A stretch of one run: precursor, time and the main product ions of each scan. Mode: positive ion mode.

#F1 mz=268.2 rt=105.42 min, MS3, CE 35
212.1 (999)
251.9 (38)

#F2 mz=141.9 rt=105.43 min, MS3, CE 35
97.9 (999)
114.0 (45)

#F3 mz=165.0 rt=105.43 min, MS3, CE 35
129.0 (870)
147.2 (999)

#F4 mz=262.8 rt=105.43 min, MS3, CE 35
129.2 (60)
172.7 (391)
174.9 (999)
191.0 (84)
219.0 (74)

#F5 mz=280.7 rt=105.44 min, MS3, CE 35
219.9 (850)
263.0 (999)

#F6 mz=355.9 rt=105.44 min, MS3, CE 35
95.2 (55)
212.0 (45)
310.1 (999)
315.5 (30)
338.0 (135)
351.0 (30)
355.8 (292)

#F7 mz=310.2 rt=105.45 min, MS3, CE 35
78.6 (34)
142.1 (115)
156.1 (125)
169.8 (999)
198.0 (281)
212.2 (304)
226.0 (175)
240.2 (159)
252.9 (140)
254.1 (374)
265.2 (423)
266.2 (376)
268.3 (435)
295.0 (177)

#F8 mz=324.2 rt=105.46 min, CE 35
212.2 (39)
268.2 (999)
311.9 (27)

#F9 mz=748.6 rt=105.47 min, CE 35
675.1 (240)
702.5 (376)
734.8 (999)

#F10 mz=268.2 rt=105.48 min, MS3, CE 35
212.1 (999)
252.2 (35)

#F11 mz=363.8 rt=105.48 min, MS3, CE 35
291.5 (28)
318.8 (999)
319.8 (693)

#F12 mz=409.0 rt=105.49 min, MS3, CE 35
318.9 (999)
319.9 (22)
363.7 (67)

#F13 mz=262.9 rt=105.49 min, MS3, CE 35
106.0 (208)
172.9 (535)
174.9 (999)
190.9 (215)
218.9 (196)

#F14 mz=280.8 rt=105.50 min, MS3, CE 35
152.5 (181)
214.5 (57)
231.0 (34)
262.8 (999)
266.5 (89)

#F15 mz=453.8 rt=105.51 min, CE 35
319.9 (42)
361.2 (31)
363.8 (999)
379.8 (74)
394.9 (22)
397.5 (28)
408.8 (145)
410.1 (22)
412.1 (42)
416.2 (25)
419.6 (48)
434.9 (30)
435.6 (60)
439.2 (98)
444.8 (50)

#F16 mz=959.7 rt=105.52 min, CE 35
383.6 (108)
551.6 (999)
675.0 (243)
713.7 (535)

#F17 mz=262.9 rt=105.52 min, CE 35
147.0 (23)
149.1 (54)
163.1 (30)
172.8 (840)
174.9 (999)
178.1 (41)
190.8 (345)
202.8 (26)
217.8 (26)
218.8 (574)
232.3 (36)
234.0 (24)
234.6 (22)
239.9 (46)
243.0 (27)
243.9 (26)
245.2 (406)
249.0 (166)
253.8 (90)

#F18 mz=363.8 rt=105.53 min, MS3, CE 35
318.9 (999)
319.9 (871)
320.8 (27)

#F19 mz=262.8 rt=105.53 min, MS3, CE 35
116.4 (55)
159.9 (23)
172.8 (709)
174.8 (999)
190.9 (129)
219.0 (254)
233.1 (67)
236.7 (150)
249.1 (105)

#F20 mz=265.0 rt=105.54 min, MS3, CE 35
249.1 (999)

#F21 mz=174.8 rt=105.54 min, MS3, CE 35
117.5 (999)

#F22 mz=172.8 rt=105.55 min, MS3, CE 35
128.9 (999)
145.0 (462)

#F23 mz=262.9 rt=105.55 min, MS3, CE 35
172.8 (729)
174.9 (999)
190.9 (102)
218.8 (553)

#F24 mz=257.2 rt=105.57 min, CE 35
103.1 (216)
117.1 (236)
131.2 (68)
185.2 (94)
197.0 (212)
209.2 (186)
210.9 (85)
214.0 (92)
215.2 (61)
215.9 (999)
216.9 (156)
228.9 (129)
230.0 (118)
233.9 (115)
237.2 (288)
239.1 (109)
240.1 (208)
242.6 (87)
248.0 (341)
248.9 (62)
251.1 (272)
257.1 (122)

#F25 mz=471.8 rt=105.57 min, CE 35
168.3 (57)
262.0 (104)
281.2 (52)
339.3 (88)
351.3 (60)
389.9 (99)
409.1 (86)
410.7 (160)
412.8 (90)
414.8 (124)
428.8 (364)
429.8 (89)
430.6 (105)
436.2 (229)
439.5 (397)
443.1 (68)
451.3 (90)
453.9 (274)
457.3 (173)
459.5 (179)
462.7 (150)
471.5 (999)

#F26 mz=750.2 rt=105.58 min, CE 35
533.5 (440)
560.9 (187)
571.8 (39)
612.0 (116)
659.5 (210)
660.6 (61)
668.6 (107)
676.7 (64)
687.1 (130)
703.6 (145)
705.6 (999)
706.5 (52)
707.6 (180)
709.5 (80)
713.0 (353)
717.4 (169)
720.4 (399)
722.7 (280)

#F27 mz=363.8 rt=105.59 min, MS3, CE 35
273.8 (42)
291.9 (76)
318.9 (963)
319.8 (999)
320.8 (31)

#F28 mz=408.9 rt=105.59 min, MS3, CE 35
237.9 (30)
318.9 (999)
321.9 (48)
336.5 (68)
377.8 (140)

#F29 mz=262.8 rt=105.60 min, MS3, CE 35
70.4 (164)
160.2 (78)
172.8 (895)
174.8 (999)
190.8 (459)
204.3 (34)
211.4 (76)
218.9 (338)
236.8 (89)
262.8 (43)

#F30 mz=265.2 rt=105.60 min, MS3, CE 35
249.0 (999)

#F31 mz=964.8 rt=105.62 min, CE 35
845.1 (999)

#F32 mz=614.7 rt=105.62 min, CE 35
295.1 (87)
428.6 (457)
498.7 (169)
574.3 (66)
585.5 (110)
591.4 (72)
594.6 (639)
600.6 (999)

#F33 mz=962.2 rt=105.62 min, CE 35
538.2 (126)
874.4 (154)
887.6 (947)
888.6 (290)
926.7 (185)
942.0 (999)

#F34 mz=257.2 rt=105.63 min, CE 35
88.9 (150)
103.1 (86)
113.9 (83)
117.1 (136)
123.1 (90)
149.0 (168)
159.2 (238)
181.1 (82)
187.2 (447)
195.1 (127)
197.0 (88)
198.9 (81)
201.1 (287)
215.0 (462)
215.8 (999)
219.4 (151)
227.2 (171)
228.9 (265)
237.3 (345)
239.0 (147)
246.5 (117)
247.6 (238)

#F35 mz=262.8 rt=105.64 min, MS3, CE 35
172.9 (999)
174.8 (996)
190.7 (164)
217.0 (29)
218.9 (264)
233.1 (33)
236.6 (77)
245.0 (136)

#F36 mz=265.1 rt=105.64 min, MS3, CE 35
218.3 (45)
249.1 (999)

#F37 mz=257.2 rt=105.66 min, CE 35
103.0 (551)
107.0 (180)
131.2 (176)
135.0 (154)
139.2 (295)
149.2 (279)
153.2 (170)
187.0 (280)
193.4 (396)
198.9 (295)
201.3 (484)
209.4 (178)
212.6 (149)
215.9 (999)
216.8 (203)
219.8 (156)
227.4 (198)
228.9 (988)
237.3 (240)
238.9 (689)
240.0 (229)
249.4 (596)

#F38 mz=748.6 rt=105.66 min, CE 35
659.8 (453)
702.3 (500)
727.6 (440)
738.3 (999)

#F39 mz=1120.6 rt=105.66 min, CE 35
305.7 (999)

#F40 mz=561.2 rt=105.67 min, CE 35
397.3 (124)
398.3 (68)
431.6 (442)
432.6 (193)
459.4 (81)
463.5 (261)
472.9 (183)
479.0 (100)
481.8 (381)
486.7 (67)
514.9 (166)
518.5 (124)
519.9 (427)
520.7 (378)
529.7 (154)
532.7 (45)
533.8 (349)
537.5 (835)
538.9 (480)
542.3 (125)
547.1 (999)

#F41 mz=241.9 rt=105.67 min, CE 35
197.9 (134)
213.9 (999)
218.5 (42)
224.1 (41)
231.1 (89)

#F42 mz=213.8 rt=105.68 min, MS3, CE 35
172.9 (999)
183.7 (411)
195.6 (478)

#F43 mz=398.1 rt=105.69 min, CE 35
234.0 (158)
254.0 (336)
271.9 (200)
289.9 (218)
296.0 (999)
302.1 (468)
306.0 (113)
308.0 (122)
309.2 (123)
320.1 (184)
338.0 (690)
350.0 (100)
357.0 (359)
357.8 (204)
366.3 (106)
367.9 (241)
378.1 (162)
380.0 (204)
383.8 (98)
386.6 (127)
389.0 (132)
397.9 (96)

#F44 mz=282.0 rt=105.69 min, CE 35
170.0 (108)
173.9 (392)
187.8 (191)
191.7 (108)
199.9 (999)
205.8 (22)
216.0 (87)
217.8 (239)
223.3 (44)
235.9 (392)
241.0 (50)
250.1 (46)
252.0 (54)
253.3 (30)
261.4 (34)
263.7 (270)
265.1 (160)
266.1 (250)
268.4 (68)
269.9 (25)
273.1 (110)
281.7 (58)

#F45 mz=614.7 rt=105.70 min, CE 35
261.8 (127)
269.2 (121)
359.5 (125)
454.4 (338)
482.9 (215)
484.8 (156)
514.0 (265)
555.5 (599)
567.4 (376)
572.8 (570)
573.5 (220)
575.4 (717)
583.9 (74)
588.0 (510)
590.9 (982)
591.5 (361)
597.2 (999)
606.1 (174)

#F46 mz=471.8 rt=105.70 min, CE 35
183.2 (326)
334.9 (120)
389.7 (298)
392.0 (783)
409.9 (225)
410.9 (382)
417.5 (617)
425.4 (317)
430.1 (351)
431.7 (475)
443.4 (883)
448.5 (518)
449.5 (769)
451.0 (999)
452.1 (873)
453.6 (936)
456.9 (412)
460.9 (269)
471.7 (450)

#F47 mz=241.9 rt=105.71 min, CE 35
197.9 (111)
200.8 (74)
213.9 (999)
221.1 (33)
231.3 (39)
232.2 (44)
242.0 (29)

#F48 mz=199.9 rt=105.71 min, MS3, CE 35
139.7 (108)
153.9 (126)
156.6 (142)
181.8 (999)

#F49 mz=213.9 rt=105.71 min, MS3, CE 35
113.6 (50)
151.6 (208)
165.7 (107)
172.7 (390)
183.8 (405)
186.9 (110)
190.8 (152)
195.9 (999)

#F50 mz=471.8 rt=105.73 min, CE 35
289.4 (122)
350.1 (430)
373.1 (182)
391.9 (136)
427.5 (562)
429.9 (330)
431.7 (148)
434.9 (74)
444.7 (205)
453.9 (516)
463.0 (999)

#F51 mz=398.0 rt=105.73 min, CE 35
169.7 (122)
200.0 (63)
234.0 (220)
260.0 (233)
271.9 (224)
290.0 (246)
294.1 (74)
296.1 (999)
302.0 (886)
308.1 (164)
309.0 (89)
310.8 (86)
320.1 (144)
338.1 (432)
350.0 (64)
357.0 (177)
361.6 (86)
368.1 (273)
380.0 (450)
383.8 (76)
389.2 (117)
398.2 (163)

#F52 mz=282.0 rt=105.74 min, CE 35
169.9 (84)
173.9 (396)
182.2 (95)
185.8 (52)
187.9 (97)
199.8 (999)
205.8 (29)
215.7 (37)
217.6 (122)
219.7 (58)
235.8 (558)
241.0 (30)
246.9 (57)
254.0 (67)
261.0 (27)
263.3 (29)
264.0 (145)
265.1 (489)
266.1 (436)
267.2 (44)
279.5 (41)
281.7 (37)

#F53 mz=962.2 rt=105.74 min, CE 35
888.5 (999)
898.4 (999)
934.0 (100)

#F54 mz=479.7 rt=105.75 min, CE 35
388.6 (55)
389.7 (999)
390.8 (32)
403.8 (21)
407.7 (259)
418.3 (85)
420.4 (57)
427.7 (28)
434.8 (836)
435.8 (274)
436.9 (34)
440.0 (98)
443.0 (27)
450.2 (55)
451.7 (30)
457.4 (22)
459.0 (83)
460.9 (28)
462.3 (62)
468.7 (31)
471.3 (30)
479.3 (26)

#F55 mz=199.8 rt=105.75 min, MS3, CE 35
131.6 (39)
140.0 (31)
143.9 (83)
153.8 (93)
172.1 (41)
181.8 (999)

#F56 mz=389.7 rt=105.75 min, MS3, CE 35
259.4 (101)
283.8 (606)
284.9 (27)
301.8 (166)
315.7 (31)
319.8 (77)
345.1 (22)
345.9 (999)
346.8 (42)
362.1 (42)
363.8 (210)
389.6 (31)

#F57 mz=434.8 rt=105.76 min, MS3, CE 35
344.6 (278)
347.0 (999)
360.9 (235)
362.9 (521)
366.7 (125)
389.7 (156)
390.9 (477)

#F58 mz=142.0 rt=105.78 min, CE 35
97.8 (999)
114.0 (73)

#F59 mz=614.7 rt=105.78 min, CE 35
246.6 (76)
351.2 (156)
498.2 (150)
515.9 (244)
518.0 (340)
524.8 (250)
542.6 (494)
543.6 (229)
553.6 (405)
555.2 (273)
569.4 (171)
571.5 (288)
572.7 (592)
573.8 (999)
577.3 (402)
578.1 (188)
579.7 (200)
587.2 (430)
591.5 (523)
594.3 (279)
596.3 (626)
598.9 (91)

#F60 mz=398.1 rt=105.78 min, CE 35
234.2 (234)
260.1 (164)
263.4 (55)
272.1 (304)
293.9 (156)
296.0 (999)
302.1 (245)
306.1 (63)
307.8 (77)
310.2 (80)
319.9 (193)
331.8 (57)
338.2 (424)
350.1 (116)
357.1 (123)
357.8 (62)
367.7 (212)
375.3 (79)
379.9 (926)
383.0 (165)
383.9 (132)
388.8 (104)

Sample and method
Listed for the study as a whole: food metagenome, blank sample
Mass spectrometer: LTQ-FT (Thermo Fisher Scientific)
Sample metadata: organism: food metagenome; food: Pork hum
Title: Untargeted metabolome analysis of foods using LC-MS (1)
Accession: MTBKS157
